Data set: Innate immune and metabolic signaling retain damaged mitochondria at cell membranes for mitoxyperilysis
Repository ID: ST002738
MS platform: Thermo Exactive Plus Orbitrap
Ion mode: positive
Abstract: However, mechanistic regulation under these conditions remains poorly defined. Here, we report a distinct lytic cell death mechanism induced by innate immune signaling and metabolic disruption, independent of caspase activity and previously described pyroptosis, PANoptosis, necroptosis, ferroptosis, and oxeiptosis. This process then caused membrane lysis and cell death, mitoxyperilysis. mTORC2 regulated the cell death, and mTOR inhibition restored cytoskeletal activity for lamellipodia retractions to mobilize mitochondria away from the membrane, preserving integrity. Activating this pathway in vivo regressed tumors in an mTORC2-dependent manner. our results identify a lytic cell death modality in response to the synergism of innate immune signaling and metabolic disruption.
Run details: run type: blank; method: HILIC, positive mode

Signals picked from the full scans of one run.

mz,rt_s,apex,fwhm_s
301.140,941,2.6e5,59
197.078,941,1.9e5,43
129.052,943,3.9e5,79
319.260,943,2.1e5,14
98.033,943,2.1e5,20
76.479,943,1.6e5,16
784.974,943,1.1e5,59
317.244,943,8.9e4,20
795.007,946,8.3e5,61
754.005,946,5.3e5,43
759.977,946,5.1e5,14
192.111,946,2.4e5,11
235.130,946,1.7e5,48
88.076,946,8.0e4,23
513.127,948,3.8e5,38
447.019,948,2.4e5,7
104.980,948,1.5e5,29
105.004,948,7.7e4,16
886.023,950,2.4e5,25
104.981,950,2.1e5,9
162.951,952,1.4e6,9
268.953,952,3.1e5,25
442.959,952,2.8e5,14
123.003,952,2.2e5,16
228.983,952,2.0e5,23
731.993,952,1.9e5,48
620.970,952,1.1e5,59
365.016,952,1.1e5,18
269.113,955,8.0e5,70
91.622,955,8.0e5,9
677.975,955,5.6e5,25
105.020,955,4.6e5,68
90.639,955,3.0e5,16
84.123,955,2.9e5,25
515.312,955,2.2e5,70
876.505,955,1.8e5,20
195.063,955,1.0e5,43
62.982,955,8.8e4,20
185.181,957,4.4e5,27
269.044,957,3.6e5,89
